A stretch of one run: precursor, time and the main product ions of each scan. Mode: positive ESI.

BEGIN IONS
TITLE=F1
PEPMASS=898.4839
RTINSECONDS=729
216.926 23
226.948 51
526.257 476
527.257 187
528.241 25
529.261 35
830.281 33
830.499 999
831.249 21
831.336 44
831.499 481
832.447 99
832.502 211
833.488 41
END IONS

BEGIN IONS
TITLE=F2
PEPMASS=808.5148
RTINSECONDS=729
148.005 623
149.010 41
184.076 39
327.227 59
361.249 56
486.170 87
486.264 999
487.203 55
487.265 299
488.265 80
489.257 26
504.275 163
505.280 63
522.273 27
666.499 34
683.498 105
684.506 38
790.509 39
791.510 26
792.514 28
806.501 42
808.522 88
END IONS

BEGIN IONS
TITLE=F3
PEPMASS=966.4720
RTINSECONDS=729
226.953 29
526.256 361
527.262 106
697.285 24
830.101 22
830.199 24
830.496 999
831.497 477
832.343 25
832.489 129
833.492 37
833.542 23
898.439 20
END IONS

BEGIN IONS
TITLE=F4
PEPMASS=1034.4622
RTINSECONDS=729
226.956 128
352.897 39
498.866 36
514.343 31
526.208 86
526.262 202
527.252 77
528.211 34
544.234 34
560.260 70
697.231 47
830.263 43
830.315 120
830.387 122
830.496 999
831.506 670
832.364 53
832.502 242
833.521 49
834.511 31
898.513 43
966.459 40
END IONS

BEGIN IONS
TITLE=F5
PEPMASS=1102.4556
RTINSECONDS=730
158.965 73
200.951 49
226.952 52
311.925 36
430.919 96
523.301 35
526.239 110
526.282 45
544.263 42
556.828 39
560.224 38
828.210 35
830.499 999
831.325 38
831.506 579
832.410 87
832.505 184
833.486 56
898.454 43
898.504 37
966.422 38
966.461 59
END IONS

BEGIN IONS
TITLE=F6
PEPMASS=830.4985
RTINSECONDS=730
148.006 25
216.923 29
226.954 51
526.255 999
527.260 277
528.252 85
560.255 31
830.497 772
END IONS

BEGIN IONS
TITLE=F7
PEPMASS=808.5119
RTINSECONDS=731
148.005 581
150.002 53
184.076 44
200.953 31
327.224 25
361.243 95
486.108 36
486.260 999
487.265 271
488.257 78
489.250 35
504.272 178
505.274 56
524.240 34
526.251 32
544.277 47
683.417 31
683.505 159
684.510 94
790.515 36
806.502 50
808.502 108
END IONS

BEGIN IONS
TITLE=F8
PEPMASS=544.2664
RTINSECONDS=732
135.007 6
146.975 6
153.988 10
252.872 8
270.992 6
341.310 7
389.176 8
487.279 20
526.245 7
541.199 7
542.212 13
542.257 46
544.266 999
END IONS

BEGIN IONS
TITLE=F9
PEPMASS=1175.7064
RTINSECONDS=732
226.947 276
362.918 149
430.910 149
498.900 100
544.252 51
560.263 52
566.857 42
566.900 45
634.823 40
634.881 90
696.243 64
770.850 63
830.506 74
831.507 92
884.383 41
884.605 999
885.614 488
886.524 54
886.621 130
887.594 41
887.625 52
1175.712 715
END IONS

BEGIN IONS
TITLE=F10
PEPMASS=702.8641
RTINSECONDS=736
158.966 209
184.075 966
185.075 48
226.952 999
227.955 54
228.952 29
294.934 53
362.929 66
363.925 21
430.917 42
END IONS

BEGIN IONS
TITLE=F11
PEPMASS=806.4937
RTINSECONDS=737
146.981 103
148.006 244
184.075 650
185.079 65
226.952 74
362.925 68
465.291 32
486.265 402
487.273 119
488.262 32
504.279 60
521.276 53
522.278 41
524.246 31
526.136 68
526.253 999
527.260 255
528.222 39
528.263 44
683.497 52
684.502 46
806.495 963
END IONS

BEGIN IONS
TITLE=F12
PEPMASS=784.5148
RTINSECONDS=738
147.974 38
148.006 789
149.014 38
158.965 38
184.075 815
185.078 57
208.066 35
226.952 88
306.891 36
361.240 62
464.282 95
486.265 999
487.265 406
488.261 119
504.271 154
522.282 46
659.496 118
660.484 39
660.524 37
766.504 75
782.573 49
784.520 126
END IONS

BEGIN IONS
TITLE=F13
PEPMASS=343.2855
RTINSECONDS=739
96.088 53
125.002 109
184.078 999
185.082 91
185.109 42
264.211 65
264.267 780
265.265 59
END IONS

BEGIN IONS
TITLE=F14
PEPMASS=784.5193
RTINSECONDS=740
148.006 474
184.075 999
185.072 60
201.167 56
361.240 34
462.231 35
464.275 101
486.164 46
486.265 760
487.264 277
488.264 101
504.279 119
505.273 56
542.491 77
560.255 37
659.459 45
659.496 40
660.499 48
666.473 77
725.524 86
766.496 42
767.488 39
END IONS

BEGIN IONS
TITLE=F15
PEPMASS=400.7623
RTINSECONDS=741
115.968 26
121.104 24
125.002 36
184.075 999
185.079 66
214.937 34
256.004 223
257.006 26
258.006 30
264.269 114
272.982 27
274.006 77
275.988 20
297.031 22
END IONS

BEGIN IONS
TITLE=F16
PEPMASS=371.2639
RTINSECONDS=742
104.107 84
125.002 57
162.949 85
180.960 129
184.050 91
184.074 327
190.970 191
198.938 73
198.966 125
216.980 999
220.934 68
220.974 77
234.989 97
258.004 85
258.043 348
264.271 436
265.271 98
270.974 52
276.055 94
281.058 55
353.231 57
362.259 79
END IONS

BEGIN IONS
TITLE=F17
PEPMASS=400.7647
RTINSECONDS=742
107.090 26
125.004 35
135.125 21
184.075 999
185.079 68
214.941 42
222.040 22
236.057 34
237.997 22
240.010 20
256.004 332
257.004 32
258.014 40
264.271 121
265.270 29
272.992 22
274.012 157
293.153 31
370.249 25
379.245 29
388.243 20
390.222 23
END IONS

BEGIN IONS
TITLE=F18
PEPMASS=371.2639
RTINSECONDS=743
104.109 92
121.105 64
151.145 47
161.138 79
162.951 54
172.945 59
180.959 55
184.073 232
190.961 61
198.972 377
216.980 999
234.989 83
240.033 101
253.142 66
258.045 269
264.267 730
265.270 134
270.966 49
276.048 137
330.242 53
362.239 50
371.262 76
END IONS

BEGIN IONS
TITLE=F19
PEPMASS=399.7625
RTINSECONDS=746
104.112 55
115.967 93
133.975 146
151.980 103
184.076 922
185.075 72
214.943 176
229.990 72
238.002 55
254.005 80
256.003 999
256.133 49
257.007 133
264.271 292
265.255 54
272.023 65
274.012 320
275.010 53
297.034 53
328.199 57
379.247 65
379.760 58
END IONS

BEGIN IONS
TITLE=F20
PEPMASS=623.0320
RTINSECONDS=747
204.976 54
287.952 51
289.943 86
291.939 45
329.958 46
331.954 131
351.958 109
373.971 54
393.970 298
395.962 86
413.977 119
415.968 124
455.991 222
457.984 61
475.992 195
477.989 385
478.993 43
540.006 999
541.007 116
558.014 313
602.018 54
623.029 920
END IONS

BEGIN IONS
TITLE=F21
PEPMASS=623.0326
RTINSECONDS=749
274.931 48
289.948 82
290.932 64
291.934 49
331.954 86
351.960 112
353.955 55
391.973 48
393.972 286
413.977 207
415.971 113
455.984 201
457.984 67
475.994 225
477.989 374
478.984 67
540.007 999
540.967 50
541.013 121
558.022 325
559.020 48
623.032 794
END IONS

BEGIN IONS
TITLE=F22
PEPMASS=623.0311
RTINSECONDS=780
269.940 62
287.948 63
289.943 89
292.926 54
311.950 54
331.955 135
333.951 54
351.960 94
353.956 58
373.969 60
393.970 282
413.976 158
415.974 125
455.987 212
457.984 90
475.992 258
477.990 410
478.994 57
540.007 999
541.013 133
558.017 346
623.032 913
END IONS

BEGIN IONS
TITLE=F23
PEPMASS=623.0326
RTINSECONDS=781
245.936 48
269.936 54
287.945 50
289.944 74
331.951 151
351.961 127
353.960 58
373.965 58
391.971 48
393.970 272
395.970 51
413.975 173
415.970 166
455.985 202
457.983 71
475.995 285
477.990 469
478.981 51
540.005 999
541.009 152
558.018 385
623.031 959
END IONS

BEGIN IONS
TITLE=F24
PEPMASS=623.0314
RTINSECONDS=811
125.995 54
287.948 60
289.942 87
290.923 57
291.938 53
329.960 51
331.953 142
351.958 117
353.954 51
373.967 68
393.968 263
395.966 63
413.977 202
415.972 158
455.986 186
457.989 56
475.995 251
477.990 433
540.006 999
541.013 131
558.017 354
623.032 872
END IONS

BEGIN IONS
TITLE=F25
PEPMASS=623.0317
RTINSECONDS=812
287.949 61
289.944 82
291.943 49
311.952 51
329.962 49
331.954 113
351.961 106
353.957 60
373.962 45
393.969 228
395.965 46
413.980 140
415.973 148
455.987 188
457.982 63
475.996 230
477.991 349
478.991 52
540.008 999
541.012 114
558.016 320
623.034 821
END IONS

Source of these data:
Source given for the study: animalia
Mass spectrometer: maXis
Preparation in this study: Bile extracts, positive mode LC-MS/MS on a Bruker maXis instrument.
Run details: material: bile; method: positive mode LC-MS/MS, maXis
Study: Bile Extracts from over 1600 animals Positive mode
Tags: Bile Acids, Animals, Bile Salts
